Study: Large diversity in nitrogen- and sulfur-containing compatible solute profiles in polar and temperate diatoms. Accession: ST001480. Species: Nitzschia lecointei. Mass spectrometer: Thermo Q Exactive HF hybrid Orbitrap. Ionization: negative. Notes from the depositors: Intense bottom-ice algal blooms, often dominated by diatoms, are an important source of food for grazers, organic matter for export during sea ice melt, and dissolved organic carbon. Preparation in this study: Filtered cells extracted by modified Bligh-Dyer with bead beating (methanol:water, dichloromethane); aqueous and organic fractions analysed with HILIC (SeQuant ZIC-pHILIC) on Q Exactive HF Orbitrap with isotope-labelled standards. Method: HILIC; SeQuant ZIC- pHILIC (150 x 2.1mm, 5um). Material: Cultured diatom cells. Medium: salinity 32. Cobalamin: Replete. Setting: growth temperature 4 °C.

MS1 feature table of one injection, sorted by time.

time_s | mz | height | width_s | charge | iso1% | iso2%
238 | 206.163 | 1.4e5 | 14 | - | - | -
239 | 61.115 | 7.1e5 | 14 | - | - | -
239 | 60.869 | 6.8e5 | 10 | - | - | -
239 | 171.067 | 3.4e5 | 6 | - | - | -
240 | 213.074 | 1.9e5 | 6 | - | - | -
241 | 186.905 | 1.2e5 | 7 | - | - | -
242 | 61.115 | 6.8e5 | 10 | - | - | -
242 | 60.869 | 6.8e5 | 6 | - | - | -
243 | 115.920 | 1.9e5 | 22 | - | - | -
244 | 316.922 | 1.5e5 | 22 | - | - | -
245 | 61.005 | 2.5e5 | 22 | - | - | -
245 | 150.067 | 1.9e5 | 5 | - | - | -
246 | 62.984 | 5.2e5 | 18 | - | - | -
246 | 124.983 | 1.4e5 | 8 | - | - | -
247 | 115.039 | 3.1e5 | 25 | - | - | -
247 | 225.926 | 2.2e5 | 19 | - | - | -
248 | 161.913 | 6.5e5 | 16 | - | - | -
248 | 250.892 | 4.7e5 | 18 | - | - | -
248 | 273.077 | 1.8e5 | 24 | - | - | -
249 | 60.947 | 3.6e5 | 44 | - | - | -
249 | 249.893 | 1.2e5 | 9 | - | - | -
250 | 114.935 | 5.9e5 | 7 | - | - | -
250 | 60.957 | 3.2e5 | 36 | - | - | -
250 | 231.944 | 2.1e5 | 27 | - | - | -
251 | 60.869 | 6.7e5 | 11 | - | - | -
251 | 71.013 | 4.5e5 | 64 | - | - | -
251 | 61.978 | 2.2e5 | 17 | - | - | -
252 | 82.040 | 7.7e5 | 6 | - | - | -
252 | 65.013 | 7.5e5 | 8 | - | - | -
252 | 130.040 | 2.9e5 | 14 | - | - | -
252 | 136.051 | 2.9e5 | 10 | - | - | -
252 | 157.051 | 2.2e5 | 5 | - | - | -
252 | 171.067 | 1.9e5 | 7 | - | - | -
252 | 96.008 | 1.7e5 | 7 | - | - | -
253 | 194.076 | 1.6e5 | 32 | - | - | -
255 | 61.017 | 4.8e5 | 18 | - | - | -
255 | 227.503 | 2.7e5 | 49 | - | - | -
256 | 249.055 | 1.4e5 | 24 | - | - | -
256 | 117.928 | 1.2e5 | 6 | - | - | -
257 | 61.998 | 2.3e5 | 13 | - | - | -
257 | 84.008 | 1.6e5 | 38 | - | - | -
259 | 60.980 | 2.4e5 | 15 | - | - | -
260 | 114.935 | 5.5e5 | 6 | - | - | -
260 | 61.017 | 4.2e5 | 10 | - | - | -
261 | 96.976 | 2.3e5 | 56 | - | - | -
261 | 227.202 | 1.4e5 | 25 | - | - | -
261 | 111.019 | 9.7e4 | 6 | - | - | -
265 | 114.935 | 5.8e5 | 12 | - | - | -
265 | 214.081 | 2.3e5 | 38 | - | - | -
265 | 61.010 | 1.4e5 | 17 | - | - | -
265 | 96.008 | 1.2e5 | 6 | - | - | -
266 | 210.059 | 2.7e5 | 29 | - | - | -
266 | 73.028 | 2.2e5 | 43 | - | - | -
268 | 136.051 | 7.5e5 | 6 | - | - | -
268 | 120.056 | 7.5e5 | 4 | - | - | -
268 | 82.029 | 7.4e5 | 4 | - | - | -
268 | 81.045 | 7.3e5 | 6 | - | - | -
268 | 163.062 | 6.0e5 | 7 | - | - | -
268 | 121.051 | 6.0e5 | 5 | - | - | -
268 | 105.045 | 5.9e5 | 5 | - | - | -
268 | 123.055 | 5.9e5 | 5 | - | - | -
268 | 111.055 | 5.8e5 | 7 | - | - | -
268 | 150.067 | 5.8e5 | 10 | - | - | -
268 | 134.035 | 5.4e5 | 4 | - | - | -
268 | 148.051 | 5.4e5 | 5 | - | - | -
268 | 122.035 | 5.0e5 | 5 | - | - | -
268 | 138.067 | 5.0e5 | 12 | - | - | -
268 | 171.067 | 4.8e5 | 7 | - | - | -
268 | 133.051 | 4.6e5 | 4 | - | - | -
268 | 131.035 | 4.5e5 | 4 | - | - | -
268 | 130.040 | 4.5e5 | 7 | - | - | -
268 | 86.024 | 4.4e5 | 6 | - | - | -
268 | 124.051 | 4.1e5 | 3 | - | - | -
268 | 99.019 | 3.8e5 | 6 | - | - | -
268 | 159.067 | 3.7e5 | 4 | - | - | -
268 | 107.024 | 3.5e5 | 6 | - | - | -
268 | 118.040 | 3.4e5 | 11 | - | - | -
268 | 144.056 | 2.4e5 | 10 | - | - | -
268 | 189.078 | 2.2e5 | 12 | - | - | -
268 | 60.973 | 1.7e5 | 19 | - | - | -
269 | 60.869 | 5.7e5 | 8 | - | - | -
269 | 117.928 | 1.2e5 | 9 | - | - | -
270 | 61.027 | 3.3e5 | 10 | - | - | -
270 | 61.003 | 2.8e5 | 16 | - | - | -
270 | 283.637 | 8.9e4 | 6 | - | - | -
273 | 100.985 | 1.4e5 | 32 | - | - | -
274 | 180.090 | 2.1e5 | 32 | - | - | -
275 | 235.954 | 1.1e5 | 8 | - | - | -
276 | 135.944 | 6.3e5 | 100 | - | - | -
277 | 61.027 | 2.9e5 | 30 | - | - | -
277 | 72.992 | 1.4e5 | 7 | - | - | -
277 | 101.060 | 1.4e5 | 50 | - | - | -
277 | 87.008 | 1.1e5 | 28 | - | - | -
278 | 114.935 | 6.3e5 | 6 | - | - | -
278 | 60.869 | 5.6e5 | 15 | - | - | -
278 | 256.237 | 2.6e5 | 75 | - | - | -
278 | 178.081 | 2.4e5 | 38 | - | - | -
279 | 141.001 | 1.6e5 | 38 | - | - | -
280 | 164.035 | 1.6e5 | 33 | - | - | -
281 | 114.935 | 5.9e5 | 7 | - | - | -
281 | 123.901 | 1.0e5 | 9 | - | - | -
284 | 65.013 | 7.6e5 | 3 | - | - | -
284 | 92.024 | 6.5e5 | 6 | - | - | -
284 | 82.029 | 4.9e5 | 6 | - | - | -
284 | 136.051 | 4.8e5 | 6 | - | - | -
284 | 122.035 | 1.9e5 | 13 | - | - | -
284 | 131.035 | 1.8e5 | 7 | - | - | -
285 | 61.036 | 3.1e5 | 10 | - | - | -
285 | 137.940 | 2.7e5 | 61 | - | - | -
285 | 88.003 | 1.4e5 | 22 | - | - | -
285 | 96.008 | 1.3e5 | 34 | - | - | -
285 | 179.958 | 1.3e5 | 7 | - | - | -
286 | 180.093 | 3.6e5 | 35 | - | - | -
286 | 79.956 | 2.7e5 | 39 | - | - | -
286 | 117.928 | 1.6e5 | 81 | - | - | -
287 | 60.869 | 6.0e5 | 11 | - | - | -
287 | 61.010 | 2.0e5 | 18 | - | - | -
288 | 95.983 | 1.6e5 | 35 | - | - | -
290 | 61.004 | 2.1e5 | 7 | - | - | -
291 | 147.067 | 2.0e5 | 6 | - | - | -
291 | 227.202 | 1.4e5 | 7 | - | - | -
291 | 186.078 | 1.3e5 | 8 | - | - | -
292 | 60.967 | 5.8e5 | 5 | - | - | -
293 | 117.018 | 1.1e5 | 11 | - | - | -
294 | 61.027 | 2.7e5 | 12 | - | - | -
294 | 128.034 | 1.4e5 | 64 | - | - | -
295 | 60.869 | 5.3e5 | 4 | - | - | -
295 | 60.957 | 2.5e5 | 7 | - | - | -
296 | 114.019 | 1.1e5 | 7 | - | - | -
298 | 61.027 | 3.1e5 | 18 | - | - | -
299 | 194.906 | 3.2e5 | 39 | - | - | -
299 | 93.000 | 1.4e5 | 16 | - | - | -
301 | 132.056 | 6.9e5 | 4 | - | - | -
301 | 121.051 | 2.7e5 | 11 | - | - | -
301 | 118.040 | 2.6e5 | 3 | - | - | -
301 | 163.062 | 2.4e5 | 6 | - | - | -
301 | 95.024 | 2.1e5 | 9 | - | - | -
301 | 227.498 | 2.0e5 | 30 | - | - | -
301 | 101.060 | 1.5e5 | 22 | - | - | -
301 | 112.998 | 1.4e5 | 59 | - | - | -
302 | 60.869 | 6.3e5 | 6 | - | - | -
302 | 239.140 | 9.8e4 | 20 | - | - | -
303 | 309.113 | 2.5e5 | 16 | - | - | -
303 | 61.002 | 7.6e5 | 15 | - | - | -
305 | 148.952 | 7.9e4 | 6 | - | - | -
306 | 65.013 | 4.6e5 | 18 | - | - | -
306 | 107.024 | 1.4e5 | 12 | - | - | -
306 | 179.958 | 1.3e5 | 21 | - | - | -
307 | 60.869 | 5.8e5 | 6 | - | - | -
307 | 68.013 | 1.9e5 | 12 | - | - | -
308 | 88.003 | 1.6e5 | 27 | - | - | -
309 | 95.979 | 3.7e5 | 295 | - | - | -
310 | 114.935 | 5.2e5 | 7 | - | - | -
310 | 60.973 | 1.9e5 | 15 | - | - | -
310 | 88.039 | 1.1e5 | 12 | - | - | -
311 | 60.869 | 5.4e5 | 13 | - | - | -
311 | 227.501 | 2.1e5 | 13 | - | - | -
311 | 84.008 | 1.7e5 | 41 | - | - | -
311 | 100.039 | 1.3e5 | 6 | - | - | -
313 | 132.056 | 5.5e5 | 8 | - | - | -
314 | 82.040 | 7.4e5 | 9 | - | - | -
314 | 123.055 | 3.2e5 | 16 | - | - | -
314 | 249.970 | 2.7e5 | 120 | - | - | -
314 | 261.097 | 2.2e5 | 30 | - | - | -
314 | 138.066 | 1.8e5 | 15 | - | - | -
314 | 114.019 | 1.4e5 | 15 | - | - | -
314 | 72.992 | 1.1e5 | 11 | - | - | -
315 | 61.010 | 1.9e5 | 36 | - | - | -
315 | 115.039 | 1.6e5 | 18 | - | - | -
315 | 161.045 | 1.3e5 | 12 | - | - | -
316 | 133.051 | 2.8e5 | 13 | - | - | -
316 | 171.067 | 2.5e5 | 13 | - | - | -
316 | 157.051 | 1.9e5 | 11 | - | - | -
316 | 111.019 | 9.0e4 | 8 | - | - | -
318 | 114.935 | 4.8e5 | 6 | - | - | -
318 | 74.993 | 1.4e5 | 11 | - | - | -
319 | 61.027 | 3.3e5 | 18 | - | - | -
319 | 334.071 | 1.4e5 | 17 | - | - | -
320 | 130.040 | 3.0e5 | 13 | - | - | -
320 | 227.497 | 2.0e5 | 10 | - | - | -
321 | 206.163 | 1.0e5 | 9 | - | - | -
322 | 61.017 | 3.9e5 | 9 | - | - | -
322 | 107.024 | 1.5e5 | 24 | - | - | -
322 | 138.034 | 1.1e5 | 9 | - | - | -
323 | 89.023 | 7.7e5 | 61 | - | - | -
323 | 271.075 | 1.2e5 | 11 | - | - | -
324 | 60.957 | 3.1e5 | 16 | - | - | -
324 | 140.035 | 1.9e5 | 26 | - | - | -
324 | 162.067 | 1.6e5 | 22 | - | - | -
324 | 96.984 | 1.1e5 | 8 | - | - | -
324 | 123.901 | 1.0e5 | 5 | - | - | -
325 | 325.185 | 1.4e5 | 9 | - | - | -
325 | 167.057 | 8.8e4 | 7 | - | - | -
325 | 109.941 | 8.7e4 | 9 | - | - | -
325 | 114.935 | 5.8e5 | 7 | - | - | -
325 | 101.023 | 1.4e5 | 27 | - | - | -
325 | 112.998 | 1.3e5 | 37 | - | - | -
325 | 96.008 | 1.3e5 | 8 | - | - | -
325 | 88.039 | 1.1e5 | 4 | - | - | -
327 | 60.974 | 1.5e5 | 15 | - | - | -
